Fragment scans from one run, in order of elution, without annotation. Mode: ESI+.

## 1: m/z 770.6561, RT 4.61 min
strong (>30%): 298.312 298.345 473.317
medium (5-30%): 361.192 417.255
weak (<5%): 296.328 297.338 305.131 474.327 475.326 491.349

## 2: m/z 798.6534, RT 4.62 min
strong (>30%): 326.343 798.654
medium (5-30%): 417.256 473.319
weak (<5%): 361.193

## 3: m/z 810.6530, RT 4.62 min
strong (>30%): 473.318 810.661
medium (5-30%): 338.341 338.378 361.193 417.255
weak (<5%): 305.135

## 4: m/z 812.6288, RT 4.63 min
strong (>30%): 340.321 340.393 812.640
medium (5-30%): 473.321 474.324 475.323
weak (<5%): 254.285 298.311 339.385 362.191 417.253 418.258 419.265 627.540

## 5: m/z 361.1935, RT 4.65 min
strong (>30%): 249.065 305.130 361.193
weak (<5%): 57.073 155.023 173.035 301.141 320.296 344.314

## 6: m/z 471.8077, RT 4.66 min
strong (>30%): 411.309 417.249 436.425 453.397
medium (5-30%): 305.123 376.364
weak (<5%): 59.069

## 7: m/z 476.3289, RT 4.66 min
strong (>30%): 476.325
medium (5-30%): 251.078 306.131 307.138 308.135 362.189 363.198 364.202 419.269 420.266 459.267
weak (<5%): 249.066 418.264 435.382

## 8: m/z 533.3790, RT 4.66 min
strong (>30%): 361.192 417.254 473.318 533.380
medium (5-30%): 305.131
weak (<5%): 59.062 249.070 362.192 418.258 474.319

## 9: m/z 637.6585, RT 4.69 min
strong (>30%): 326.341 621.308
medium (5-30%): 509.181 565.247 637.660
weak (<5%): 223.053 300.324 312.322 326.282 326.379 334.247 335.174 453.122 620.500

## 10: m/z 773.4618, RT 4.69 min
strong (>30%): 495.302 773.451
medium (5-30%): 301.137
weak (<5%): 184.074 284.335 300.325 301.320 419.251 462.359 473.293 474.324 515.292 713.436

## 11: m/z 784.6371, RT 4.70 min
strong (>30%): 473.318 784.638
medium (5-30%): 361.195 417.254
weak (<5%): 305.135 312.330 312.358 413.272

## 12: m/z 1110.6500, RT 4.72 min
strong (>30%): 473.318 1093.625 1110.647
medium (5-30%): 361.192 417.255 490.347 621.309 638.334
weak (<5%): 490.325 509.184 565.265 638.365

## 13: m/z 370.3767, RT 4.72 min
strong (>30%): 370.375
medium (5-30%): 59.063 282.314 296.325 312.326 352.392 353.349
weak (<5%): 298.306 310.322 325.337 326.337 352.346 352.360 353.371

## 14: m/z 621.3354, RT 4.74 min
strong (>30%): 453.121 509.184 565.245
medium (5-30%): 223.052 271.207 279.114 335.176 397.063 433.153
weak (<5%): 215.142 241.061 241.197 243.173 297.126

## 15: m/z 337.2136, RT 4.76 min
strong (>30%): 59.063 337.209
medium (5-30%): 267.273 279.098 319.342
weak (<5%): 57.074 69.072 71.092 81.071 95.086 97.100 109.101 123.115 137.133

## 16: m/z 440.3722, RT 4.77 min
strong (>30%): 440.373
medium (5-30%): 353.362
weak (<5%): 244.160 252.263 254.289 270.277 310.315 338.383 352.356 356.319 422.399 422.454 423.236 423.425

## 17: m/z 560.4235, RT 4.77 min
strong (>30%): 560.423
medium (5-30%): 88.113 502.430
weak (<5%): 282.319 338.341 442.381 484.399 484.424

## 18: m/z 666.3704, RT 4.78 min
strong (>30%): 621.308 666.376
medium (5-30%): 301.155 340.384 388.342 509.181 551.486
weak (<5%): 327.347 335.187 341.358 371.318 399.322 565.246 621.353

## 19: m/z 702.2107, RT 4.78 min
strong (>30%): 355.071 371.102 702.217
medium (5-30%): 223.061 266.999 281.050 341.020 429.093 445.121 667.181
weak (<5%): 284.331 297.079 315.098 519.137

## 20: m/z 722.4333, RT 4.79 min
strong (>30%): 722.440
medium (5-30%): 102.127 332.325 397.285 607.542 607.566 621.319 705.469
weak (<5%): 177.119 444.372 606.559 662.502 705.500 720.158

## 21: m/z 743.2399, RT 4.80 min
strong (>30%): 270.316 271.319 628.537 743.234
medium (5-30%): 352.410
weak (<5%): 59.062 284.326 353.356 681.159

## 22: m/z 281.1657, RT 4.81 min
strong (>30%): 149.023 150.026 151.028
medium (5-30%): 205.086 206.089 207.092 281.164
weak (<5%): 57.074 94.038 121.029 122.031 123.032 161.004 197.112

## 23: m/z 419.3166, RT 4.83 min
strong (>30%): 149.023 419.312
medium (5-30%): 57.072 71.087 85.102 127.148 275.163 293.172
weak (<5%): 121.029 167.038 181.081 289.195 378.352 401.373

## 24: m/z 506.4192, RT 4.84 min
strong (>30%): 88.113 506.425
medium (5-30%): 377.186 433.263 489.300 489.321
weak (<5%): 102.121 116.146 135.081 140.139 471.318

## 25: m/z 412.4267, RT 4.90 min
strong (>30%): 354.374 412.432
medium (5-30%): 59.063 284.295 324.316 338.375 395.393
weak (<5%): 113.074 125.093 282.320 296.294 296.330 356.310 394.424

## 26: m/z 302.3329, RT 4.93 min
strong (>30%): 302.333
weak (<5%): 57.071 71.086 133.088 282.316 284.321

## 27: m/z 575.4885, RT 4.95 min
strong (>30%): 88.113 558.462
medium (5-30%): 89.116 149.023 279.165 280.159 296.328 445.369
weak (<5%): 205.090 206.089 297.322 488.356

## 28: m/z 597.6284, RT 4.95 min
strong (>30%): 298.310 300.326
medium (5-30%): 597.628
weak (<5%): 111.091

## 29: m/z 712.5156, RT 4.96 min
strong (>30%): 712.512
medium (5-30%): 88.112 300.321 414.273 630.433
weak (<5%): 300.351 322.344 350.330 413.352

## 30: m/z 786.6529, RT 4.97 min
strong (>30%): 300.326 487.333 786.651
medium (5-30%): 375.208 431.272
weak (<5%): 263.084 319.144

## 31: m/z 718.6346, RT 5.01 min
strong (>30%): 300.327 718.629
medium (5-30%): 184.073
weak (<5%): 185.078 282.317 301.329 419.322 603.539

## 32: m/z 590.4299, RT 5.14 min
strong (>30%): 590.430
medium (5-30%): 88.114 312.362 573.401
weak (<5%): 133.085 177.113 247.206 291.227 312.323 335.263 367.333 447.267 555.465 572.528

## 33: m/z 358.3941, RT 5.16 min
strong (>30%): 340.383 358.394
medium (5-30%): 341.095
weak (<5%): 254.282 256.299 256.964 272.294 300.333 338.377 339.385 340.322 341.163 341.223 341.358

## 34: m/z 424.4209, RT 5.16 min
strong (>30%): 366.370
medium (5-30%): 59.064 239.241 282.320 322.311 348.336 389.377 406.402 406.431 406.468 407.317 407.360
weak (<5%): 368.387 371.287

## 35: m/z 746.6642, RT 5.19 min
strong (>30%): 356.389
medium (5-30%): 338.378
weak (<5%): 184.073 300.322 355.259 355.374 561.468 631.563 746.670

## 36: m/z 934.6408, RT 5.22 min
strong (>30%): 934.640
medium (5-30%): 471.237 527.302 581.236 637.299 675.349 693.361 731.410 749.427 805.486
weak (<5%): 415.174 563.230 619.286 639.422

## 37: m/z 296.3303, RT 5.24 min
strong (>30%): 149.023 296.331
medium (5-30%): 205.086 279.159
weak (<5%): 121.029

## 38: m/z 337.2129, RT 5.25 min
strong (>30%): 59.063 337.210
weak (<5%): 57.077 59.086 71.085 81.073 95.089 97.099 216.942 254.151 267.271 279.097 319.315 319.335

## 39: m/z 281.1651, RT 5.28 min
strong (>30%): 149.024 150.027 151.028
medium (5-30%): 206.088 207.092 281.165
weak (<5%): 65.043 93.036 121.031 122.032 123.034 205.086 248.986 265.010

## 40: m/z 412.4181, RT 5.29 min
strong (>30%): 412.416
medium (5-30%): 230.249 282.316 338.347 352.359 356.359 394.411 394.438 395.394
weak (<5%): 284.301 324.309 353.359 377.365 395.353

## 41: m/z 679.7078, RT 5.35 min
strong (>30%): 340.358 679.709
medium (5-30%): 312.364
weak (<5%): 184.074 368.390

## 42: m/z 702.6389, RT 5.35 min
strong (>30%): 312.362
medium (5-30%): 184.073 702.631
weak (<5%): 185.074

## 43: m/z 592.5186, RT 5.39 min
strong (>30%): 312.363 313.364 314.370
medium (5-30%): 592.520
weak (<5%): 276.154 278.179 314.333 322.150 322.169 505.472 574.385

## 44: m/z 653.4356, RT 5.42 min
strong (>30%): 119.087 312.361 313.372 524.465
medium (5-30%): 59.062 301.141 313.361 314.336 314.356 523.476 523.495 524.495 595.492 635.585

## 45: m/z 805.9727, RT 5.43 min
strong (>30%): 312.363 313.366
medium (5-30%): 184.072 494.502 690.650 743.723
weak (<5%): 185.082 314.371 410.428 494.465 494.601 704.530 726.590

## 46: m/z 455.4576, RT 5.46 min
strong (>30%): 414.271 455.461
medium (5-30%): 88.113 118.086 338.376 368.346 382.401 438.441
weak (<5%): 312.354 354.370 368.385 413.258 413.279 420.377

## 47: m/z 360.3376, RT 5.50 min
strong (>30%): 284.321 360.341
medium (5-30%): 58.069 163.076 282.312 283.318
weak (<5%): 59.071 105.034 121.087 214.956 301.140 302.141 343.096 343.158

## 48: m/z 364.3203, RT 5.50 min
strong (>30%): 364.320
weak (<5%): 86.068 86.099 97.102 161.067 282.306 282.323 329.249

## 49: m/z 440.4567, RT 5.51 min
strong (>30%): 440.453
medium (5-30%): 59.063 354.368 382.404 422.439
weak (<5%): 55.059 158.158 180.982 283.170 354.385 422.381 422.422 423.324 423.415

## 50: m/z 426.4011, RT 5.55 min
strong (>30%): 59.062 282.323 368.350 368.382 408.419 409.401
medium (5-30%): 111.079 254.252 282.310 282.341 298.304 370.359 391.356 408.396

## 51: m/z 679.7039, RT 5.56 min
strong (>30%): 354.374
medium (5-30%): 326.378
weak (<5%): 312.363 340.355 550.493

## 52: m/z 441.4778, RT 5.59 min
strong (>30%): 88.113 441.475
medium (5-30%): 354.373
weak (<5%): 102.129 340.355 355.380 382.411 383.411 423.395 423.436

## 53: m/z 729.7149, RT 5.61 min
strong (>30%): 549.542 711.595
medium (5-30%): 264.269 265.272 376.355 531.534 548.540 567.557 729.716
weak (<5%): 184.076 519.531 530.530 533.548 600.505

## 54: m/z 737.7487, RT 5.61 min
strong (>30%): 384.383 596.477 737.755
medium (5-30%): 326.343 354.375 355.373 382.403 383.408 552.508 678.479
weak (<5%): 366.376 554.491 595.459 596.542

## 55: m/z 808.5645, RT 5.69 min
strong (>30%): 808.569
medium (5-30%): 184.073 548.538 650.440 710.592 728.602
weak (<5%): 264.269 530.531 537.340 550.352 621.437 623.505 649.447 666.428

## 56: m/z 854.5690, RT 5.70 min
strong (>30%): 577.518 854.568
medium (5-30%): 184.073 837.542

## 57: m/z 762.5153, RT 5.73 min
strong (>30%): 577.519 762.525
medium (5-30%): 621.489

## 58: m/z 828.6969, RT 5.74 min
strong (>30%): 298.347
weak (<5%): 551.498 645.497 769.471 772.649 811.535

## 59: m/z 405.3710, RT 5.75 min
strong (>30%): 405.370
medium (5-30%): 251.198 293.245
weak (<5%): 139.075 181.127 209.151 298.352

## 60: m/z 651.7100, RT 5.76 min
strong (>30%): 298.348
medium (5-30%): 651.715

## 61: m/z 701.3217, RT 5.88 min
strong (>30%): 575.506
medium (5-30%): 184.073
weak (<5%): 95.086 137.132 183.047 298.332 299.347 521.470 539.502 575.456 603.546

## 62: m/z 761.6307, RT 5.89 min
strong (>30%): 184.074 703.575
medium (5-30%): 576.512
weak (<5%): 185.077 577.512 620.539

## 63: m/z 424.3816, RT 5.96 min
strong (>30%): 282.316 424.378
medium (5-30%): 406.411
weak (<5%): 239.143 267.160 312.332 326.371 336.362 338.353 364.354 364.379 364.398 382.375 407.337

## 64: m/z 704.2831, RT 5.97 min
strong (>30%): 184.073
medium (5-30%): 185.076
weak (<5%): 86.098 124.999 686.568 702.328

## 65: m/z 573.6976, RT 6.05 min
strong (>30%): 573.698
medium (5-30%): 538.448
weak (<5%): 95.091 125.106 187.001 207.181 515.425 555.511 556.473 571.876

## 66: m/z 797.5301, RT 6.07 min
strong (>30%): 184.075 797.524
medium (5-30%): 361.275 362.280 363.281 390.296 436.269
weak (<5%): 102.127

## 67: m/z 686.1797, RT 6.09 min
strong (>30%): 355.067 371.103 391.291 686.186
medium (5-30%): 149.022 207.033 223.058 223.072 279.156 281.052 297.079 429.086 429.107 651.540

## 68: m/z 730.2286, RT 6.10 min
strong (>30%): 184.073
medium (5-30%): 185.078
weak (<5%): 125.001 589.522 711.564 712.590 728.259

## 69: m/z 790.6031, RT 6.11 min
strong (>30%): 605.544 732.554
medium (5-30%): 184.074 603.532 604.538
weak (<5%): 369.350 649.519

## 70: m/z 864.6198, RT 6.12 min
strong (>30%): 806.568
medium (5-30%): 184.074 723.535 864.617
weak (<5%): 679.562

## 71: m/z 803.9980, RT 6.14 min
strong (>30%): 184.075 413.265 604.526 618.544 745.483 804.000
medium (5-30%): 186.072 408.442 618.513 618.582 619.552 621.484 718.576 783.556

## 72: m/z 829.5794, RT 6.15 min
strong (>30%): 646.487 770.481
medium (5-30%): 624.503 645.484 769.480

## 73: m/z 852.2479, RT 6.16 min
strong (>30%): 852.249
medium (5-30%): 355.070 356.072 357.068 371.098 372.097 373.098 431.086 445.121 817.208
weak (<5%): 281.052 341.016 429.090 447.114

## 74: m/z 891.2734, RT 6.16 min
strong (>30%): 614.557 833.585 891.278
medium (5-30%): 184.073 613.552 706.585 717.590 806.563 832.586 874.582
weak (<5%): 59.064 631.566 705.578 808.593

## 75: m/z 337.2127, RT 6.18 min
strong (>30%): 59.063 337.214
medium (5-30%): 279.095
weak (<5%): 59.087 201.052 235.138 254.111 254.161 310.343

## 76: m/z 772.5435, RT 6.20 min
strong (>30%): 339.290 772.538
medium (5-30%): 385.274 388.262 631.508
weak (<5%): 265.250 290.283 336.291 434.268 506.289 508.286 587.542 629.542 754.528

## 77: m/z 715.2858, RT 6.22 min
strong (>30%): 549.485 574.463 574.510 600.488 600.517 603.523 603.550
medium (5-30%): 184.069 269.227 574.482

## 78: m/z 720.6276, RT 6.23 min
strong (>30%): 184.073 577.518
medium (5-30%): 185.076 186.078 703.524
weak (<5%): 125.000 605.550 718.249

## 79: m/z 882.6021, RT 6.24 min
strong (>30%): 605.547 882.598
medium (5-30%): 184.073 865.577
weak (<5%): 782.571

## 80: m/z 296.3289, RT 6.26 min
strong (>30%): 149.024
medium (5-30%): 205.087 279.160 296.332
weak (<5%): 121.029

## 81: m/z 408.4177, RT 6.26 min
strong (>30%): 408.417
medium (5-30%): 149.023 326.342 391.285
weak (<5%): 55.064 83.051 83.075 100.078 113.135 167.035 279.160 282.316 350.374 390.407

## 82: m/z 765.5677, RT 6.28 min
strong (>30%): 624.506
medium (5-30%): 580.538 623.504
weak (<5%): 579.534

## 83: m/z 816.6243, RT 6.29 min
strong (>30%): 758.570
medium (5-30%): 184.074 631.555 816.618
weak (<5%): 629.555 630.556

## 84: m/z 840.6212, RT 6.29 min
strong (>30%): 655.566 699.535
medium (5-30%): 782.570
weak (<5%): 184.073 389.305

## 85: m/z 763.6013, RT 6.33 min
strong (>30%): 763.598
medium (5-30%): 184.073 578.521
weak (<5%): 185.077 186.077 410.435 577.518 579.543 583.532 622.475 622.554 623.498 761.151

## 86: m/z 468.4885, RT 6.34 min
strong (>30%): 410.428 468.490
medium (5-30%): 59.064 410.449 412.367 450.434 451.443
weak (<5%): 114.094 282.311 310.347 378.380 395.403 410.396 451.468

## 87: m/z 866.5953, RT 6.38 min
strong (>30%): 681.581 808.584 866.602
medium (5-30%): 184.073
weak (<5%): 725.548

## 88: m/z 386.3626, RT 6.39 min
strong (>30%): 310.346 369.391 386.360
medium (5-30%): 58.068
weak (<5%): 300.324 309.363 368.377 368.409

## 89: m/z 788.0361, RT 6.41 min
strong (>30%): 603.534
medium (5-30%): 184.072 185.078 186.079
weak (<5%): 124.998 265.251 339.280 340.399 341.393 352.287 647.496 745.482 788.044

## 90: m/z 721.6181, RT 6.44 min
strong (>30%): 285.243 313.274 314.278 524.476 542.485
medium (5-30%): 184.073 286.245 340.395 354.374 523.472 541.483 704.544
weak (<5%): 185.077 368.428

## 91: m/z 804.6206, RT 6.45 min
strong (>30%): 605.549 746.568
medium (5-30%): 184.073
weak (<5%): 619.559 621.481 689.637 745.476 761.440

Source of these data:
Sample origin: Mus musculus
Treatment: high-fat diet, diet reversed to control
Material: sciatic nerve
Strain: C57BL/6
Time: 24 weeks of age
Dataset: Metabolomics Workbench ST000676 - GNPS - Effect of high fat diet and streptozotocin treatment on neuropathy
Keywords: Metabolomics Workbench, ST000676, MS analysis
